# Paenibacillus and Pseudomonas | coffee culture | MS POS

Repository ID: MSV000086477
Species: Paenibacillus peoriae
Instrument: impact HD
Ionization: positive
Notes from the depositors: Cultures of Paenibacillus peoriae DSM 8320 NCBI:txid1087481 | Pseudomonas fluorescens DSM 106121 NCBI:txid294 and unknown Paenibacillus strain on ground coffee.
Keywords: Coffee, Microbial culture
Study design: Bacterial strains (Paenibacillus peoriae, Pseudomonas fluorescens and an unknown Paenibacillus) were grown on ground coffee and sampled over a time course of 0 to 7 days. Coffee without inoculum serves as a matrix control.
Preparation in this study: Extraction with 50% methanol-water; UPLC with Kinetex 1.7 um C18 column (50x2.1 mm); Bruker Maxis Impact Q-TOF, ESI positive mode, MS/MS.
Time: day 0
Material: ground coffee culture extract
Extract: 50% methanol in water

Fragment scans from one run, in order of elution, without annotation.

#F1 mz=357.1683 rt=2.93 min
80.985  23
84.033  29
86.049  25
95.999  53
110.027  18
120.041  77
136.038  19
137.024  21
146.024  59
166.055  21
176.076  19
190.057  24
202.061  20
296.114  18
340.108  20
340.143  22
355.157  98
357.169  100

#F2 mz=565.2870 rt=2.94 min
110.029  100
111.032  5
155.059  61
156.060  5
159.059  79
160.062  9
187.058  7
197.101  7
296.134  10
324.133  11
341.160  8
520.264  23
521.268  8
548.261  9
562.229  5
563.209  5
563.243  6
565.287  52

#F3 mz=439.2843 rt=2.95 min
70.013  20
86.049  17
98.015  12
110.028  9
120.041  23
126.016  11
136.038  14
150.056  9
155.121  10
167.122  12
183.120  22
211.118  27
229.131  100
230.136  14
326.194  69
327.197  19
437.172  26
437.201  25

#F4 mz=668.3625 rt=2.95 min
86.049  11
110.029  14
159.057  11
167.051  12
184.078  18
212.077  80
213.079  12
229.132  100
230.135  17
257.103  13
258.090  23
343.186  12
407.160  11
440.242  38
665.276  23
665.337  15
666.263  32
666.331  24

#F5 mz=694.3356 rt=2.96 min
86.049  18
110.029  73
155.059  63
156.043  65
159.059  100
160.062  14
163.006  19
240.075  19
324.132  13
341.158  17
342.143  17
353.169  13
677.312  14
691.272  16
691.338  23
692.250  31
692.342  20
694.334  75

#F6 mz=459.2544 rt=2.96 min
70.013  27
86.049  15
98.015  13
110.029  15
120.041  19
126.015  13
163.007  33
169.102  20
190.059  10
195.059  14
197.101  32
204.075  12
263.119  100
264.121  21
360.180  75
361.186  25
456.198  24
457.203  33

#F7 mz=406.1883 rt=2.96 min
86.049  49
98.051  16
110.028  17
120.041  56
136.039  100
139.049  16
149.034  28
150.057  29
152.073  28
178.059  15
202.060  19
231.099  41
234.137  18
244.075  18
247.087  30
263.154  22
386.150  19
404.167  57

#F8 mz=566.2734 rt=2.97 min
110.029  83
111.032  5
130.027  4
132.043  5
155.059  30
156.043  93
157.046  8
159.059  100
160.061  10
187.057  6
197.101  9
296.134  6
324.131  9
325.116  11
342.143  13
520.263  13
548.260  5
566.272  36

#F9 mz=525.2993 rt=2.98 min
86.049  30
110.029  96
111.031  7
156.042  9
158.085  21
166.028  9
209.078  17
214.082  8
227.090  100
228.092  11
251.129  8
436.249  9
522.177  14
522.207  13
522.302  7
523.182  12
523.216  14
525.296  27

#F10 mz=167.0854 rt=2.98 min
95.014  13
97.030  11
109.009  18
109.033  26
110.018  11
121.035  7
123.015  9
124.024  8
125.029  6
133.014  16
137.034  100
138.041  73
139.002  12
147.031  6
148.040  19
151.051  11
152.060  32
167.086  19

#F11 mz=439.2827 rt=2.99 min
70.013  25
80.985  14
86.048  22
98.015  14
110.029  14
116.030  14
120.040  26
136.039  13
167.125  14
183.119  59
211.118  66
229.131  100
230.134  15
326.194  69
422.154  14
436.175  21
437.172  42
437.198  47

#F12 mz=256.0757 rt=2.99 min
80.986  32
134.023  24
148.043  19
160.043  24
184.045  22
186.062  23
197.054  20
198.061  24
210.066  24
211.070  20
212.046  29
212.077  22
213.053  23
238.063  35
240.078  30
254.099  24
254.132  25
256.076  100

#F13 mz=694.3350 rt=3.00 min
86.049  25
110.029  80
120.041  12
155.058  54
156.044  72
159.059  100
163.005  15
240.076  26
286.086  12
324.130  13
341.156  14
342.144  17
353.171  19
691.260  26
691.348  28
692.254  31
692.331  35
694.335  87

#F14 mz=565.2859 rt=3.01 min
86.049  6
110.029  93
111.031  6
155.059  39
156.043  86
159.058  100
160.061  11
197.101  8
296.134  6
324.132  11
325.116  10
342.142  12
520.264  16
548.259  8
562.216  6
563.215  9
563.261  8
565.286  36

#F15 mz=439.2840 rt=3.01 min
70.013  24
86.049  19
116.030  22
120.040  10
126.016  11
136.038  8
163.006  8
183.119  100
184.122  14
211.118  88
212.121  11
229.131  60
230.134  11
324.215  8
326.194  26
436.173  11
436.219  7
437.173  27

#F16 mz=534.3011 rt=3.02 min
86.048  17
98.052  16
110.029  19
120.041  22
136.038  26
147.009  14
154.052  16
163.006  19
177.025  11
247.124  13
249.139  12
313.164  12
354.228  28
355.160  13
372.243  26
531.225  31
532.212  76
534.302  100

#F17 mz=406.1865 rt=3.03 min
80.984  44
86.049  24
98.052  27
120.039  24
136.039  80
150.057  100
152.072  14
166.090  16
176.039  13
181.058  13
202.061  16
216.096  12
228.078  13
247.087  28
261.177  13
263.155  20
404.171  44
404.242  21

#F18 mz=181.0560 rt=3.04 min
83.000  21
96.983  8
111.002  70
112.006  5
121.036  9
122.043  4
125.020  4
135.052  5
139.002  100
139.039  15
140.006  6
181.056  54

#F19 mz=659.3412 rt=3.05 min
70.014  7
120.040  20
141.066  23
169.066  39
199.080  18
217.109  8
227.078  45
229.095  11
245.104  9
298.138  10
316.149  11
344.168  100
345.171  20
491.245  15
656.275  10
657.275  10
657.317  12
659.340  35

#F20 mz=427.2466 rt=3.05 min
83.996  9
86.049  100
87.051  6
141.031  8
154.089  7
169.102  6
183.120  15
195.058  5
197.101  75
198.105  10
203.112  25
211.118  11
225.099  9
231.145  6
267.132  6
328.209  9
425.168  16
425.225  10

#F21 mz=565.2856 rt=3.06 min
86.048  7
110.029  82
155.059  28
156.044  100
159.058  89
160.062  13
181.139  9
197.101  10
225.134  7
325.115  10
342.142  16
520.261  13
562.232  11
562.271  9
562.320  9
563.242  12
563.315  8
565.283  32

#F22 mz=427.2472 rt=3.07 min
80.984  12
86.049  100
120.039  17
137.023  11
154.089  27
159.033  12
163.006  13
183.121  23
195.060  18
197.101  69
203.114  13
216.099  38
225.099  12
267.129  13
410.138  12
424.186  12
425.168  35
425.198  33

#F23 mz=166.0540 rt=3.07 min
80.002  4
94.019  4
104.006  7
105.014  9
109.010  30
122.020  4
123.006  7
124.036  19
133.015  56
134.020  5
140.034  7
148.041  100
149.044  9
151.029  8
166.054  26

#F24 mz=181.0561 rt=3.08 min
83.002  20
94.019  10
111.002  69
120.039  11
121.035  21
122.044  19
123.029  11
133.041  12
135.026  9
135.055  19
136.063  21
137.068  11
138.021  9
139.002  100
139.046  9
150.055  22
164.074  10
181.056  44

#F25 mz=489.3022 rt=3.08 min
70.013  11
84.033  6
86.049  11
98.051  6
110.028  6
120.041  10
141.029  12
152.073  48
153.075  9
163.007  10
180.072  32
183.120  7
209.103  13
227.116  10
390.229  7
486.215  12
487.199  15
489.302  100

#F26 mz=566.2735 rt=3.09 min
86.049  18
110.029  98
120.041  17
155.058  36
156.043  87
159.058  100
181.140  19
197.100  18
215.112  14
229.131  21
342.142  13
520.265  22
563.236  20
563.262  21
564.216  39
564.298  29
564.340  31
566.266  67

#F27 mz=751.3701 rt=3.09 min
136.038  18
166.055  28
197.101  31
233.106  33
261.103  50
263.119  88
326.157  61
360.180  34
392.171  18
461.233  19
489.229  100
490.233  35
748.299  17
748.376  22
749.269  23
749.315  18
749.393  21
751.370  95

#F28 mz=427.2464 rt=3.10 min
86.049  100
95.999  9
120.040  12
154.089  10
157.100  25
183.122  12
185.100  17
195.059  11
197.101  47
199.153  10
203.112  17
235.122  12
267.129  26
281.131  18
313.139  19
410.150  10
424.212  11
425.173  32

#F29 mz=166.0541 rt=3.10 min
91.008  5
94.019  10
95.005  6
105.015  5
109.010  29
110.016  9
120.041  8
121.034  5
122.020  9
124.037  14
133.015  40
137.036  5
140.034  5
147.032  12
148.041  100
149.046  8
151.027  9
166.054  26

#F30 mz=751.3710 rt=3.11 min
136.039  19
166.054  25
197.102  26
233.105  37
261.103  65
263.118  70
326.156  59
360.181  32
383.218  25
461.229  21
489.230  87
490.232  28
748.296  40
748.391  33
749.285  34
749.316  36
749.370  40
751.369  100

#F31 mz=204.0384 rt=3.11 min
118.025  53
130.028  35
132.042  18
133.015  57
134.022  16
144.043  16
145.040  17
146.024  28
147.032  19
148.040  91
158.027  100
159.033  18
160.042  36
161.050  26
176.040  49
178.056  30
202.058  18
204.039  91

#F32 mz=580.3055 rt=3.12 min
86.049  18
110.029  16
120.040  10
159.059  11
170.060  13
183.084  41
197.101  100
211.082  17
225.099  52
228.111  25
296.180  11
339.154  13
407.220  49
408.223  12
452.244  55
453.247  10
577.254  15
578.244  29

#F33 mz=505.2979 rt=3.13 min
70.014  10
80.985  3
83.001  3
95.999  3
141.029  6
152.073  57
153.076  5
155.048  4
180.072  43
181.075  5
183.120  8
209.103  10
211.118  5
328.209  5
360.215  4
406.225  12
503.218  3
505.298  100

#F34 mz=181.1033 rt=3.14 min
95.014  10
109.033  14
111.002  5
111.049  17
123.025  5
137.034  8
138.042  100
139.002  6
139.049  58
140.053  5
181.105  19

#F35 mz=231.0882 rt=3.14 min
121.036  25
160.043  18
172.043  13
173.052  18
174.037  19
187.066  21
188.054  17
188.077  16
189.062  18
190.035  16
199.060  14
201.027  22
213.067  13
214.062  16
215.057  100
216.060  48
229.112  15
231.084  83

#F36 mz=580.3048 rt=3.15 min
86.049  19
110.029  24
156.043  13
159.058  36
170.061  34
183.083  57
195.159  17
197.101  100
211.082  25
225.100  62
228.111  37
407.220  50
408.223  13
452.244  56
453.248  17
577.266  28
578.213  40
578.249  47

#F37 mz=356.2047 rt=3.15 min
86.049  43
110.017  25
120.040  24
136.037  20
137.023  20
146.024  21
160.044  22
188.042  21
197.103  19
218.094  20
282.091  19
308.112  21
310.127  24
312.107  18
338.123  27
340.142  22
354.123  88
354.160  100

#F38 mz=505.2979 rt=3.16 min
70.013  9
86.049  4
95.999  4
141.030  7
152.073  48
153.076  5
180.072  36
181.075  4
183.120  8
209.103  11
211.118  5
328.209  3
395.180  6
406.225  13
407.231  3
502.195  4
503.219  5
505.299  100

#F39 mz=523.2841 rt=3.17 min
86.048  28
110.029  100
120.041  57
121.044  16
152.071  11
156.044  11
156.068  11
211.047  12
227.090  69
228.096  12
233.142  10
261.106  13
408.204  15
520.198  22
520.309  16
521.195  24
521.231  26
521.295  32

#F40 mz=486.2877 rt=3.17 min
83.995  19
84.033  17
86.049  94
110.030  23
128.105  27
131.080  27
132.064  23
152.072  45
180.073  25
197.101  35
225.100  17
227.115  31
230.115  29
242.128  100
243.113  53
260.139  18
483.214  21
484.193  46

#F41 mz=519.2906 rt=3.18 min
86.049  14
110.028  24
120.041  100
121.044  10
152.072  19
165.071  17
180.072  21
197.102  10
227.092  9
233.141  9
242.130  8
261.102  21
276.117  16
278.131  9
516.198  14
516.236  14
517.212  20
517.290  9

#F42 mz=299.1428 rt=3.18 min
70.013  25
86.048  36
116.030  100
140.108  56
156.068  56
160.042  26
174.061  25
188.042  30
227.099  26
228.077  25
243.092  21
254.098  33
255.094  23
282.096  23
282.120  34
283.116  26
297.112  40
297.143  72

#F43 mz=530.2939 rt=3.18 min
70.014  10
86.050  5
110.029  5
120.041  11
127.048  36
155.048  46
156.047  6
163.007  6
177.025  5
214.083  8
217.107  5
229.131  100
230.135  12
284.122  7
302.134  7
527.212  9
528.222  12
530.290  7

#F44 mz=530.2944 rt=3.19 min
70.014  13
110.029  10
120.040  13
127.047  32
136.039  6
155.048  45
156.049  9
163.007  7
177.024  8
183.119  6
214.080  7
229.131  100
230.135  12
246.098  6
284.119  9
302.135  5
527.244  9
528.216  20

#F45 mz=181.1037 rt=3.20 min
72.030  4
109.034  7
111.050  6
123.017  9
123.050  5
137.034  100
138.041  21
139.049  11
151.052  20
152.060  46
153.066  9
166.080  4
181.105  12

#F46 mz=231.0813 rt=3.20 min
121.036  21
148.039  21
152.031  18
160.044  39
167.053  22
173.031  18
174.035  23
174.061  32
175.045  21
186.062  22
187.067  20
188.077  17
199.061  18
201.028  31
215.057  46
216.058  45
229.079  20
231.082  100

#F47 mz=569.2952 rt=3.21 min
86.048  18
110.028  22
136.038  17
152.073  40
156.042  12
159.058  12
163.007  11
211.118  14
216.097  43
233.106  15
263.119  18
313.162  17
360.180  20
392.206  12
566.236  29
566.280  23
567.230  38
569.295  100

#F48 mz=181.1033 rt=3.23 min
72.029  8
95.015  11
109.035  9
110.005  11
111.013  28
111.049  13
123.017  22
124.023  6
125.030  7
134.021  9
137.034  100
138.042  54
139.050  60
151.053  35
152.062  40
153.065  6
166.080  7
181.103  31

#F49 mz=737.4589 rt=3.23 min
98.052  61
181.140  10
211.155  57
237.137  16
239.154  54
240.156  9
245.092  9
338.231  37
339.234  11
395.256  29
578.365  11
606.361  26
607.363  8
735.283  9
735.332  9
735.368  8
735.449  8
737.460  100

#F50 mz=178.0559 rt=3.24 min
118.023  24
120.005  40
120.041  34
126.987  30
132.044  25
133.015  43
134.022  61
135.029  29
137.034  42
138.041  53
148.041  51
149.013  46
150.057  53
151.052  41
152.059  34
176.040  34
176.076  56
178.056  100

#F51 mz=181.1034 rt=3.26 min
83.010  10
95.015  17
97.032  15
110.005  37
111.012  55
111.049  21
123.015  26
125.032  100
126.035  11
136.075  20
137.034  41
137.074  10
138.042  28
139.048  10
151.052  22
152.061  28
166.078  10
181.103  26

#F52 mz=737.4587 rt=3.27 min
86.049  12
98.052  52
120.042  15
163.007  13
211.155  61
237.134  17
239.153  46
245.092  29
338.231  39
395.255  24
606.358  27
734.290  22
734.337  19
734.372  18
735.315  24
735.362  24
735.449  21
737.459  100

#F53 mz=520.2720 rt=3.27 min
86.050  18
110.027  17
120.041  100
136.038  13
152.072  32
163.091  14
164.038  12
165.070  19
180.073  22
197.101  15
242.128  12
243.114  13
261.106  16
273.106  15
276.116  16
517.227  27
518.220  42
518.324  20

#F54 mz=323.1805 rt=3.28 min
86.048  36
95.999  98
114.013  34
120.041  22
132.066  24
137.022  24
140.071  30
144.044  23
182.051  28
182.089  45
187.071  84
188.077  21
216.076  21
233.042  21
254.061  22
321.109  26
321.143  36
323.181  100

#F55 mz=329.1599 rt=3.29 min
123.003  21
136.039  19
137.024  42
147.009  28
161.027  24
178.056  24
188.044  23
216.073  19
253.099  20
284.109  19
286.127  23
293.138  24
310.090  23
311.136  20
327.123  32
327.155  38
327.195  21
329.160  100

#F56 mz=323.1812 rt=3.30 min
80.986  14
96.000  29
108.002  14
114.014  99
138.090  25
165.032  14
182.088  100
187.069  28
207.086  19
215.056  21
242.095  15
294.162  16
296.111  18
306.096  16
308.111  16
309.120  17
321.111  17
321.153  27

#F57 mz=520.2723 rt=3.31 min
80.985  19
86.049  14
110.028  17
120.040  100
136.037  16
152.072  16
163.005  21
165.069  20
166.091  70
180.071  17
197.100  17
242.129  18
261.104  19
408.205  21
517.237  28
518.176  28
518.216  46
518.329  17

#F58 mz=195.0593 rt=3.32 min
83.012  5
110.029  21
123.003  11
138.030  100
139.033  6
195.060  27

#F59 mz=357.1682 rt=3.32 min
86.048  8
95.999  80
103.010  10
120.040  100
121.044  8
146.025  77
147.029  13
162.058  8
164.040  9
165.034  7
166.054  22
192.040  9
197.100  9
207.086  9
220.073  7
355.152  21
355.191  7
357.169  48

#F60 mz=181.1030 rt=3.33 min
83.012  20
91.007  5
98.931  6
110.006  5
111.013  100
111.050  5
112.017  5
125.032  12
135.057  6
137.034  40
137.059  6
138.038  8
139.049  7
151.051  21
152.060  20
165.058  10
166.078  6
181.105  22

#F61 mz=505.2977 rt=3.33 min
86.049  15
96.000  8
120.041  8
152.072  37
158.085  16
180.072  21
195.056  8
217.070  7
233.142  9
235.121  51
236.127  8
253.170  12
263.119  7
366.263  11
406.225  12
502.195  19
503.215  19
505.298  100

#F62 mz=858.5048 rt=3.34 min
163.007  69
228.110  37
299.155  42
299.192  32
318.131  25
327.190  28
353.206  28
367.123  24
370.196  71
398.230  45
441.276  41
469.271  62
470.281  25
623.861  30
855.386  79
855.479  55
856.342  61
856.406  100

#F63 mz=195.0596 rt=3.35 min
83.012  4
110.029  23
123.003  13
138.030  100
139.032  7
195.060  32

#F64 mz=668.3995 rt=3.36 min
86.049  56
110.029  7
199.153  12
227.151  11
241.059  9
284.107  13
312.104  51
313.107  7
397.198  75
398.202  14
425.195  100
426.200  22
538.284  35
539.288  11
665.294  11
665.338  12
666.256  16
666.314  20

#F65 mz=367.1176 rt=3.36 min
80.985  8
120.041  8
135.007  24
144.993  19
146.023  7
159.058  7
160.043  8
163.007  100
164.011  8
179.085  9
188.042  17
190.058  8
202.059  8
230.092  7
324.109  8
350.127  8
365.144  20
365.171  18

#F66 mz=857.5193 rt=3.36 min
86.049  5
110.029  5
120.041  3
163.005  6
183.117  3
211.116  3
318.129  4
319.127  5
452.244  4
490.265  3
552.371  3
854.316  8
854.377  8
854.431  12
855.350  9
855.400  12
855.459  9
857.520  100

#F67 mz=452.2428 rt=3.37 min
86.049  11
110.029  100
111.033  6
156.043  11
159.059  5
197.101  13
198.121  6
209.077  5
222.078  4
227.090  17
271.126  4
363.190  7
450.188  11
452.241  10

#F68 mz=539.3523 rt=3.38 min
86.049  100
87.052  7
131.080  4
155.048  5
183.047  5
199.153  14
227.152  7
268.146  18
296.144  42
297.147  7
381.239  29
382.243  7
409.237  34
410.238  7

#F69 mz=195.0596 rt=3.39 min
83.011  5
110.029  23
123.004  12
138.029  100
139.032  6
195.060  33

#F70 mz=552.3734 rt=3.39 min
70.014  8
86.049  6
110.029  9
150.057  5
182.087  8
183.119  38
184.124  6
211.118  51
212.122  7
227.090  8
229.131  100
230.135  13
324.213  11
342.226  5
550.215  5
552.375  10

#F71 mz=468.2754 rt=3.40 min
70.013  18
86.048  23
124.047  9
127.048  7
155.047  19
156.068  8
164.074  7
172.077  100
173.079  13
183.119  7
188.041  6
195.063  7
204.070  6
216.077  5
245.109  7
465.207  12
466.188  19
466.215  19

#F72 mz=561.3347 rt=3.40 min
70.014  3
86.049  5
110.029  5
120.040  4
136.039  5
137.022  3
183.084  3
207.086  8
233.106  6
244.108  13
245.107  7
261.104  5
295.152  3
392.209  5
558.215  8
559.217  10
559.257  10
561.335  100

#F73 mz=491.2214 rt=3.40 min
86.048  6
120.041  7
147.009  45
148.012  5
149.026  5
158.084  6
219.126  17
267.117  13
293.137  16
294.137  6
311.149  30
312.152  7
329.160  100
330.162  21
488.209  6
489.201  7
489.234  7
491.223  8

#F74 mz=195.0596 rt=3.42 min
83.012  6
110.029  24
123.003  14
138.030  100
139.033  6
195.060  30
